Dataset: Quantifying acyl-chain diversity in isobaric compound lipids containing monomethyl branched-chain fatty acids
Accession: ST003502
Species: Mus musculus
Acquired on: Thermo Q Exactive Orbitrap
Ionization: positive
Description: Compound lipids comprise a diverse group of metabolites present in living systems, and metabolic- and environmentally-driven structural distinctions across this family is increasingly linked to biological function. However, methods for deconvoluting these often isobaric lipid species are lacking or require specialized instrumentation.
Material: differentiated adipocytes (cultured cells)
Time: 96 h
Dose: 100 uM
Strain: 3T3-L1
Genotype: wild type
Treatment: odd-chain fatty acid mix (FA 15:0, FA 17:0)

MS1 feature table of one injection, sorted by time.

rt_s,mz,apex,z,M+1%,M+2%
1187,450.357,2.6e6,1,28,-
1187,802.591,6.3e5,1,50,-
1188,728.522,3.3e6,1,48,-
1188,875.564,1.9e6,1,59,-
1188,536.503,1.9e6,1,42,-
1188,656.524,1.7e6,1,50,-
1188,702.587,1.7e6,1,42,-
1188,892.591,1.4e6,1,58,-
1188,812.544,1.3e6,1,50,-
1188,341.304,6.3e5,-,-,-
1188,554.513,5.3e5,-,-,-
1189,743.607,2.9e6,-,-,-
1189,762.526,2.7e6,1,47,-
1189,596.488,1.9e6,1,37,-
1189,733.554,1.6e6,-,-,-
1189,836.543,7.0e5,-,-,-
1189,411.362,5.3e5,-,-,-
1189,822.753,5.1e5,-,-,-
1189,339.289,5.1e5,-,-,-
1189,687.515,4.1e5,-,-,-
1189,848.768,3.7e5,-,-,-
1189,678.506,3.1e6,1,29,-
1189,406.252,2.8e6,-,-,-
1189,603.534,2.3e6,1,42,-
1189,740.555,2.0e6,1,41,-
1189,806.626,1.9e6,1,61,21
1189,576.495,7.6e5,-,-,-
1189,897.546,7.4e5,1,67,-
1189,983.875,5.0e5,-,-,-
1189,606.509,4.7e5,-,-,-
1189,724.568,4.3e5,-,-,-
1189,370.354,4.1e5,-,-,-
1190,711.565,3.8e6,1,45,-
1190,788.517,2.0e6,1,54,-
1190,838.558,1.1e6,1,54,-
1190,625.518,1.1e6,1,55,-
1190,816.586,7.3e5,1,50,-
1190,739.544,6.7e5,-,-,-
1190,844.642,5.1e5,-,-,-
1190,1532.068,4.1e5,1,127,-
1190,236.083,4.1e5,-,-,-
1191,792.552,1.8e6,1,57,-
1191,790.571,9.4e5,1,65,-
1191,758.512,7.6e5,1,47,-
1191,838.621,5.5e5,-,-,-
1191,832.643,4.4e5,-,-,-
1191,787.553,4.1e5,-,-,-
1191,595.510,4.1e5,-,-,-
1191,824.766,3.7e5,-,-,-
1191,594.508,3.6e5,-,-,-
1192,806.566,3.9e6,1,65,-
1192,706.495,3.3e6,-,-,-
1192,550.628,2.8e6,1,48,-
1192,820.620,2.3e6,1,48,-
1192,694.495,2.2e6,1,42,-
1192,685.435,2.2e6,1,47,-
1192,1325.899,1.7e6,1,71,65
1192,704.556,1.4e6,-,-,-
1192,721.507,1.2e6,-,-,-
1192,832.581,1.2e6,1,68,-
1192,1470.049,1.2e6,1,97,50
1192,860.614,8.7e5,1,58,-
1193,778.590,3.8e6,1,58,-
1193,707.493,3.8e6,-,-,-
1193,607.390,3.2e6,1,37,9
1193,726.503,3.1e6,1,46,-
1193,804.588,2.2e6,1,50,-
1193,383.140,2.0e6,1,41,-
1193,369.351,1.6e6,-,-,-
1193,439.203,1.5e6,1,40,-
1193,712.527,1.1e6,1,53,-
1193,856.580,1.0e6,1,46,-
1193,532.508,9.8e5,1,54,-
1193,550.519,5.9e5,-,-,-
1193,1477.099,4.2e5,-,-,-
1193,251.046,4.0e5,-,-,-
1193,703.575,3.9e5,-,-,-
1193,682.560,3.7e5,-,-,-
1194,714.587,2.9e6,1,47,-
1194,696.575,1.7e6,1,53,-
1194,1408.036,1.4e6,1,99,37
1194,1434.051,1.3e6,1,98,31
1194,589.519,1.2e6,1,40,-
1194,407.256,9.9e5,-,-,-
1194,495.265,8.8e5,1,43,-
1194,1488.101,8.6e5,-,-,-
1194,1556.164,6.6e5,1,113,-
1194,551.327,3.6e5,-,-,-
1194,1459.058,1.1e6,1,76,36
1194,1538.116,6.3e5,1,67,-
1194,708.576,5.5e5,-,-,-
1194,1568.165,5.3e5,-,-,-
1195,1508.089,6.5e5,1,95,-
1196,1428.042,2.1e6,1,88,54
1196,613.519,1.3e6,1,53,-
1196,1478.057,1.3e6,1,114,84
1196,776.519,1.1e6,1,40,-
1196,364.260,9.1e5,1,25,-
1196,1378.025,7.0e5,1,72,-
1196,788.550,5.2e5,-,-,-
1196,1534.114,4.6e5,1,108,-
1196,1404.040,4.0e5,1,105,-
1196,461.362,4.0e5,-,-,-
1197,746.511,1.7e6,1,49,19
1197,1454.057,1.6e6,1,89,40
1197,1448.046,1.4e6,1,113,59
1197,1474.061,1.4e6,1,123,-
1197,484.282,9.4e5,1,33,-
1197,1504.073,9.3e5,1,107,61
1197,1398.031,9.2e5,1,110,51
1197,825.649,7.3e5,1,44,-
1197,1489.101,6.9e5,-,-,-
1197,361.273,6.5e5,-,-,-
1197,266.284,6.0e5,-,-,-
1197,1569.163,5.3e5,-,-,-
1197,630.553,5.2e5,-,-,-
1197,1540.126,3.9e5,-,-,-
1198,1458.091,1.3e6,-,-,-
1198,1424.048,8.7e5,1,95,43
1198,533.492,6.7e5,1,45,-
1198,434.266,5.5e5,-,-,-
1198,1519.149,4.5e5,-,-,-
1198,390.276,3.9e5,-,-,-
1199,772.526,1.4e6,1,46,-
1199,1514.116,7.2e5,1,97,-
1199,696.495,6.2e5,1,42,-
1199,1500.079,5.0e5,1,129,-
1199,851.661,4.8e5,-,-,-
1199,848.616,3.9e5,-,-,-
1200,1484.105,2.6e6,1,97,49
1200,792.589,1.6e6,1,61,-
1200,1468.130,1.6e6,1,81,44
1200,1434.088,8.1e5,1,84,58
1200,609.524,6.4e5,1,44,-
1200,771.607,5.6e5,-,-,-
1200,1510.120,2.6e6,1,84,42
1200,521.455,9.3e5,1,46,-
1200,1460.102,8.7e5,1,81,29
1200,285.242,5.9e5,-,-,-
1201,556.493,1.9e6,1,31,-
1201,822.601,1.7e6,-,-,-
1201,783.606,3.8e5,-,-,-
1202,1536.134,6.9e5,1,100,-
1202,632.524,6.3e5,-,-,-
1202,1532.161,5.0e5,1,109,-
1203,591.534,3.1e6,1,49,11
1203,1464.138,1.1e6,1,74,-
1203,1558.178,8.2e5,1,90,55
1203,760.451,7.9e5,-,-,-
1203,760.738,5.9e5,-,-,-
1203,552.572,4.8e5,-,-,-
1205,761.659,3.1e6,-,-,-
1205,547.471,3.0e6,1,41,-
1205,1490.149,1.0e6,-,-,-
1205,565.482,9.6e5,-,-,-
1205,1542.146,8.9e5,1,124,-
1205,778.567,8.7e5,-,-,-
1205,870.659,5.6e5,-,-,-
1205,756.590,2.9e6,1,49,-
1205,1491.180,1.6e6,1,103,63
1205,676.528,1.1e6,1,35,-
1205,220.695,7.5e5,-,-,-
1205,844.642,5.3e5,-,-,-
1205,1528.136,4.6e5,-,-,-
1205,627.532,3.9e5,-,-,-
1205,587.465,3.7e5,-,-,-
1205,1261.815,3.5e5,-,-,-
1206,760.698,1.2e6,-,-,-
1207,780.589,3.5e6,1,52,-
1207,1502.115,8.1e5,-,-,-
1207,1541.169,4.4e5,-,-,-
1207,1221.346,3.5e5,-,-,-
1207,283.226,3.5e5,-,-,-
1208,1552.131,1.4e6,1,91,49
1208,1596.194,1.2e6,1,97,47
1208,1466.146,6.2e5,1,107,-
1208,523.519,4.4e5,-,-,-
1208,601.517,4.1e5,-,-,-
1209,806.603,5.6e5,-,-,-
1209,1620.189,4.1e5,-,-,-
1209,1498.119,3.5e5,1,90,-
1210,820.643,3.9e6,1,52,13
1210,814.533,7.8e5,-,-,-
1210,584.488,6.2e5,1,38,-
1210,807.607,4.8e5,-,-,-
1211,832.583,1.4e6,1,53,-
1211,889.580,1.2e6,1,53,-
1211,783.637,1.0e6,1,46,-
1211,906.606,9.1e5,1,58,-
1211,1472.103,5.0e5,1,76,-
1211,644.524,4.5e5,-,-,-
1212,610.503,1.5e6,1,55,8
1212,816.608,8.8e5,1,46,-
1212,625.624,6.0e5,1,50,-
1212,264.268,5.2e5,1,24,-
1212,639.639,4.1e5,-,-,-
1212,758.603,2.0e6,1,51,-
1212,560.501,1.2e6,1,43,-
1212,734.510,4.8e5,-,-,-
1212,911.561,4.1e5,1,78,-
